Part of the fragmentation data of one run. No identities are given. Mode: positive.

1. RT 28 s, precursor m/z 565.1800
mz 313.089 intensity 100; mz 136.062 intensity 40; mz 159.028 intensity 39; mz 275.074 intensity 15; mz 81.034 intensity 10; mz 314.092 intensity 10; mz 332.074 intensity 8; mz 216.088 intensity 3; mz 85.029 intensity 3

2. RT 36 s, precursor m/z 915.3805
mz 390.137 intensity 100; mz 328.136 intensity 68; mz 180.063 intensity 35; mz 300.141 intensity 35; mz 402.174 intensity 34; mz 254.100 intensity 29; mz 226.069 intensity 25; mz 548.230 intensity 23; mz 171.062 intensity 20; mz 372.129 intensity 8; mz 860.565 intensity 7; mz 419.890 intensity 7; mz 206.971 intensity 6; mz 381.937 intensity 6

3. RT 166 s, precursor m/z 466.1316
mz 361.144 intensity 100; mz 254.070 intensity 38; mz 343.133 intensity 36; mz 379.154 intensity 32; mz 362.147 intensity 20; mz 236.059 intensity 16; mz 380.157 intensity 8; mz 344.136 intensity 8; mz 86.097 intensity 5; mz 443.115 intensity 5; mz 255.073 intensity 3; mz 81.070 intensity 3; mz 218.049 intensity 3; mz 272.080 intensity 3

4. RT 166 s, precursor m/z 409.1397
mz 202.084 intensity 100; mz 327.167 intensity 88; mz 148.073 intensity 31; mz 328.170 intensity 18; mz 203.087 intensity 11; mz 110.071 intensity 7; mz 180.102 intensity 7; mz 86.097 intensity 5; mz 364.261 intensity 4; mz 70.065 intensity 4; mz 120.081 intensity 4; mz 156.077 intensity 4; mz 72.081 intensity 3; mz 95.086 intensity 3

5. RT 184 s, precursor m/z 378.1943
mz 215.180 intensity 100; mz 297.151 intensity 19; mz 216.183 intensity 18; mz 361.108 intensity 12; mz 133.101 intensity 8; mz 281.114 intensity 6; mz 343.157 intensity 6; mz 156.077 intensity 5; mz 261.185 intensity 4; mz 298.154 intensity 4; mz 145.101 intensity 4; mz 159.117 intensity 3; mz 110.071 intensity 3; mz 341.215 intensity 2

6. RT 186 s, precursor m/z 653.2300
mz 343.163 intensity 100; mz 333.062 intensity 76; mz 344.166 intensity 17; mz 334.065 intensity 10; mz 315.167 intensity 2; mz 180.102 intensity 2

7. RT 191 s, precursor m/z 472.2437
mz 180.102 intensity 100; mz 303.170 intensity 30; mz 347.160 intensity 29; mz 181.105 intensity 10; mz 304.173 intensity 6; mz 348.163 intensity 6; mz 124.076 intensity 5; mz 168.065 intensity 5; mz 472.243 intensity 5; mz 346.147 intensity 2

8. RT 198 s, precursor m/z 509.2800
mz 180.102 intensity 100; mz 144.081 intensity 30; mz 168.102 intensity 14; mz 217.097 intensity 11; mz 181.105 intensity 9; mz 305.185 intensity 7; mz 293.185 intensity 7; mz 145.084 intensity 3; mz 126.091 intensity 3

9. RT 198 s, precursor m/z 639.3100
mz 345.155 intensity 100; mz 224.066 intensity 74; mz 389.145 intensity 62; mz 514.228 intensity 58; mz 212.066 intensity 54; mz 639.312 intensity 25; mz 470.237 intensity 20; mz 346.158 intensity 19; mz 180.102 intensity 17; mz 515.236 intensity 15; mz 213.068 intensity 9; mz 390.149 intensity 8; mz 344.173 intensity 8; mz 225.069 intensity 8

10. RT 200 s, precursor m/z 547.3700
mz 547.363 intensity 100; mz 180.103 intensity 3; mz 70.066 intensity 2; mz 361.238 intensity 2; mz 445.298 intensity 2; mz 86.097 intensity 2; mz 73.029 intensity 2; mz 507.333 intensity 2; mz 89.060 intensity 2; mz 529.352 intensity 2; mz 140.069 intensity 2; mz 363.252 intensity 2; mz 157.102 intensity 2; mz 95.086 intensity 2

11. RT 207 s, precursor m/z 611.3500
mz 180.102 intensity 100; mz 303.170 intensity 90; mz 468.248 intensity 21; mz 304.173 intensity 20; mz 344.173 intensity 19; mz 181.105 intensity 17; mz 319.164 intensity 15; mz 301.154 intensity 14; mz 486.260 intensity 11; mz 593.332 intensity 10; mz 287.138 intensity 10; mz 611.345 intensity 9; mz 343.164 intensity 9; mz 469.254 intensity 9

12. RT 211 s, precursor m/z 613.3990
mz 182.118 intensity 100; mz 307.201 intensity 68; mz 180.102 intensity 58; mz 247.180 intensity 20; mz 122.096 intensity 16; mz 181.105 intensity 11; mz 308.204 intensity 11; mz 164.107 intensity 10; mz 183.121 intensity 8; mz 126.091 intensity 8; mz 289.190 intensity 6; mz 304.173 intensity 5; mz 469.253 intensity 5; mz 303.170 intensity 4

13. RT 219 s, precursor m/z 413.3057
mz 395.295 intensity 100; mz 95.086 intensity 74; mz 413.309 intensity 74; mz 109.101 intensity 69; mz 81.070 intensity 63; mz 121.101 intensity 48; mz 269.188 intensity 46; mz 159.117 intensity 45; mz 107.085 intensity 45; mz 133.101 intensity 43; mz 69.070 intensity 35; mz 157.101 intensity 35; mz 145.101 intensity 34; mz 147.117 intensity 33

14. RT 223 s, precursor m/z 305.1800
mz 180.102 intensity 100; mz 224.125 intensity 16; mz 181.105 intensity 11; mz 126.091 intensity 7; mz 233.130 intensity 6; mz 215.120 intensity 6; mz 83.086 intensity 6; mz 242.135 intensity 5; mz 95.086 intensity 4; mz 138.091 intensity 4; mz 55.055 intensity 3; mz 81.070 intensity 3; mz 159.117 intensity 3; mz 107.086 intensity 2

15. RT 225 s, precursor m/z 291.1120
mz 289.097 intensity 100; mz 291.112 intensity 90

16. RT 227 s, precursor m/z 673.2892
mz 180.102 intensity 100; mz 381.112 intensity 86; mz 382.115 intensity 16; mz 305.185 intensity 10; mz 181.105 intensity 9; mz 299.138 intensity 7; mz 126.091 intensity 3

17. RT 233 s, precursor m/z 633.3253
mz 315.167 intensity 100; mz 316.171 intensity 16; mz 633.325 intensity 16; mz 297.157 intensity 11; mz 148.073 intensity 5; mz 341.147 intensity 5; mz 355.264 intensity 3; mz 140.068 intensity 3; mz 255.146 intensity 2

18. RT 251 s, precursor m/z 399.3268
mz 381.317 intensity 100; mz 95.085 intensity 70; mz 399.330 intensity 69; mz 109.101 intensity 69; mz 81.070 intensity 55; mz 107.086 intensity 43; mz 159.117 intensity 42; mz 121.101 intensity 42; mz 335.188 intensity 40; mz 145.101 intensity 39; mz 382.318 intensity 34; mz 69.070 intensity 33; mz 147.117 intensity 33; mz 173.132 intensity 33

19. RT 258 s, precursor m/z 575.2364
mz 450.154 intensity 100; mz 330.097 intensity 68; mz 451.157 intensity 18; mz 140.068 intensity 13; mz 575.238 intensity 12; mz 331.100 intensity 9; mz 126.091 intensity 6; mz 83.086 intensity 6; mz 312.087 intensity 6; mz 180.101 intensity 5; mz 270.075 intensity 5; mz 166.086 intensity 4; mz 81.070 intensity 4; mz 93.070 intensity 4

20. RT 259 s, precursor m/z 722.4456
mz 180.102 intensity 100; mz 430.270 intensity 39; mz 305.185 intensity 29; mz 168.102 intensity 12; mz 431.274 intensity 10; mz 181.105 intensity 9; mz 287.175 intensity 6; mz 306.188 intensity 4; mz 288.157 intensity 4; mz 293.184 intensity 4; mz 126.091 intensity 3; mz 166.086 intensity 3; mz 138.091 intensity 3; mz 245.165 intensity 3

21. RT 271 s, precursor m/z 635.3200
mz 349.144 intensity 100; mz 331.140 intensity 43; mz 367.155 intensity 37; mz 343.142 intensity 33; mz 635.318 intensity 22; mz 510.227 intensity 22; mz 224.059 intensity 18; mz 350.147 intensity 15; mz 462.321 intensity 15; mz 164.047 intensity 14; mz 140.068 intensity 12; mz 456.217 intensity 11; mz 180.102 intensity 10; mz 332.142 intensity 9

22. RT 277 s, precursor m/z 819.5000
mz 447.242 intensity 100; mz 429.230 intensity 28; mz 448.245 intensity 23; mz 413.267 intensity 18; mz 355.264 intensity 7; mz 430.234 intensity 7; mz 414.271 intensity 5; mz 445.203 intensity 4; mz 373.274 intensity 4; mz 470.259 intensity 3; mz 356.266 intensity 2; mz 446.206 intensity 2

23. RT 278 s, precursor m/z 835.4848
mz 445.204 intensity 100; mz 446.208 intensity 20; mz 463.214 intensity 19; mz 427.193 intensity 17; mz 409.182 intensity 7; mz 355.264 intensity 6; mz 428.195 intensity 5; mz 464.217 intensity 5; mz 444.201 intensity 5; mz 445.295 intensity 3; mz 413.267 intensity 2

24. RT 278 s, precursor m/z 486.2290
mz 445.204 intensity 100; mz 446.207 intensity 30; mz 463.214 intensity 23; mz 427.194 intensity 16; mz 409.183 intensity 8; mz 464.217 intensity 7; mz 444.199 intensity 7; mz 109.101 intensity 6; mz 469.289 intensity 6; mz 81.070 intensity 5; mz 95.086 intensity 4; mz 486.228 intensity 4; mz 149.097 intensity 3; mz 107.086 intensity 3

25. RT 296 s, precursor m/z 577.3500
mz 577.344 intensity 100; mz 95.085 intensity 12; mz 109.101 intensity 9; mz 67.055 intensity 8; mz 559.328 intensity 8; mz 159.117 intensity 8; mz 140.068 intensity 8; mz 81.070 intensity 8; mz 147.117 intensity 7; mz 121.101 intensity 7; mz 293.209 intensity 7; mz 109.065 intensity 7; mz 107.085 intensity 7; mz 434.166 intensity 7

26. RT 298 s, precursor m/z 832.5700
mz 299.258 intensity 100; mz 440.277 intensity 32; mz 62.061 intensity 22; mz 422.267 intensity 20; mz 300.261 intensity 17; mz 268.263 intensity 6; mz 441.281 intensity 6; mz 379.224 intensity 5; mz 155.010 intensity 5; mz 423.270 intensity 4; mz 95.086 intensity 3; mz 57.070 intensity 3; mz 71.086 intensity 2

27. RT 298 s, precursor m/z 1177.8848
mz 357.279 intensity 100; mz 358.282 intensity 18; mz 339.269 intensity 11; mz 375.289 intensity 7; mz 215.180 intensity 5; mz 195.138 intensity 4; mz 321.258 intensity 3; mz 221.154 intensity 3; mz 135.117 intensity 3; mz 243.211 intensity 3; mz 175.148 intensity 3; mz 247.169 intensity 3; mz 161.133 intensity 3; mz 189.164 intensity 3

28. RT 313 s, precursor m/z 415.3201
mz 119.086 intensity 100; mz 415.315 intensity 57; mz 397.308 intensity 51; mz 81.070 intensity 32; mz 95.086 intensity 31; mz 109.101 intensity 28; mz 107.085 intensity 23; mz 59.050 intensity 23; mz 121.101 intensity 19; mz 159.117 intensity 18; mz 135.117 intensity 18; mz 147.117 intensity 17; mz 135.080 intensity 16; mz 133.101 intensity 16

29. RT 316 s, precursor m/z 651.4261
mz 353.177 intensity 100; mz 335.167 intensity 96; mz 354.181 intensity 24; mz 336.169 intensity 20; mz 149.096 intensity 15; mz 89.060 intensity 11; mz 333.149 intensity 11; mz 245.154 intensity 5; mz 334.168 intensity 4; mz 352.182 intensity 4; mz 133.086 intensity 3; mz 73.029 intensity 3; mz 81.070 intensity 3; mz 255.068 intensity 3

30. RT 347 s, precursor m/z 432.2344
mz 414.349 intensity 100; mz 151.075 intensity 87; mz 415.353 intensity 33; mz 191.107 intensity 28; mz 150.068 intensity 18; mz 119.086 intensity 12; mz 152.081 intensity 9; mz 135.080 intensity 6; mz 177.091 intensity 6; mz 165.091 intensity 5; mz 189.091 intensity 4; mz 205.122 intensity 4; mz 164.083 intensity 4; mz 95.086 intensity 4

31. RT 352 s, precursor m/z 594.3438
mz 310.309 intensity 100; mz 469.329 intensity 75; mz 309.326 intensity 31; mz 311.313 intensity 25; mz 470.332 intensity 24; mz 327.337 intensity 22; mz 89.060 intensity 10; mz 180.102 intensity 9; mz 328.341 intensity 6; mz 73.029 intensity 4; mz 133.086 intensity 4; mz 303.168 intensity 2

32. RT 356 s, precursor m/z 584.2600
mz 299.138 intensity 100; mz 286.131 intensity 26; mz 300.142 intensity 10; mz 227.118 intensity 5; mz 287.134 intensity 5; mz 584.263 intensity 5; mz 282.276 intensity 4; mz 271.107 intensity 4; mz 271.144 intensity 3; mz 283.281 intensity 3; mz 269.105 intensity 3; mz 211.087 intensity 3

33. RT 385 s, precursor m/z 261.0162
mz 194.011 intensity 100; mz 176.001 intensity 42; mz 238.001 intensity 40; mz 170.995 intensity 22; mz 195.014 intensity 7; mz 147.830 intensity 6; mz 128.984 intensity 6; mz 55.061 intensity 6

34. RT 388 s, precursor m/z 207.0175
mz 115.964 intensity 100; mz 73.065 intensity 42; mz 133.974 intensity 28; mz 184.002 intensity 19; mz 165.113 intensity 17; mz 165.991 intensity 10; mz 59.050 intensity 7; mz 166.097 intensity 7; mz 116.053 intensity 6; mz 149.071 intensity 6; mz 156.991 intensity 3; mz 124.087 intensity 3; mz 126.066 intensity 2

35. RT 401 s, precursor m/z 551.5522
mz 282.278 intensity 100; mz 296.292 intensity 91; mz 295.310 intensity 41; mz 281.295 intensity 30; mz 310.309 intensity 28; mz 299.306 intensity 15; mz 268.263 intensity 15; mz 313.319 intensity 14; mz 283.283 intensity 13; mz 551.551 intensity 12; mz 297.298 intensity 11; mz 285.293 intensity 11; mz 314.811 intensity 8; mz 127.162 intensity 8

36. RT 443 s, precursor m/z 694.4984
mz 495.267 intensity 100; mz 439.203 intensity 43; mz 607.391 intensity 37; mz 496.269 intensity 35; mz 551.330 intensity 30; mz 663.452 intensity 17; mz 383.140 intensity 15; mz 440.207 intensity 11; mz 57.070 intensity 10; mz 552.333 intensity 10; mz 663.074 intensity 9; mz 608.394 intensity 8; mz 473.466 intensity 8; mz 50.950 intensity 6

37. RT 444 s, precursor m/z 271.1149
mz 271.115 intensity 100; mz 162.998 intensity 17; mz 135.003 intensity 9; mz 90.977 intensity 4; mz 225.109 intensity 3; mz 124.086 intensity 2

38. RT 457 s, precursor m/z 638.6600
mz 310.309 intensity 100; mz 309.326 intensity 42; mz 327.337 intensity 28; mz 283.263 intensity 26; mz 593.595 intensity 19; mz 328.342 intensity 8; mz 594.599 intensity 6; mz 310.337 intensity 5; mz 88.966 intensity 5; mz 291.285 intensity 5; mz 75.071 intensity 4; mz 114.981 intensity 4; mz 105.975 intensity 4; mz 64.908 intensity 4

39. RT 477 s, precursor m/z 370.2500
mz 124.087 intensity 100; mz 91.057 intensity 20; mz 285.010 intensity 11; mz 73.047 intensity 7; mz 355.068 intensity 7; mz 125.090 intensity 6; mz 247.166 intensity 6; mz 129.055 intensity 4; mz 147.065 intensity 4; mz 111.044 intensity 2; mz 303.020 intensity 2

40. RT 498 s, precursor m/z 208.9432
mz 84.960 intensity 100; mz 184.969 intensity 53; mz 143.997 intensity 37; mz 203.938 intensity 28; mz 149.060 intensity 25; mz 102.970 intensity 21; mz 192.102 intensity 18; mz 125.986 intensity 17; mz 186.965 intensity 16; mz 185.927 intensity 12; mz 174.985 intensity 10; mz 151.039 intensity 8; mz 121.065 intensity 7; mz 149.096 intensity 6

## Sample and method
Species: Rattus norvegicus
Acquired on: Q Exactive
Material: feces
Study: ONR RatStudy
Tags: Sleep Deprivation
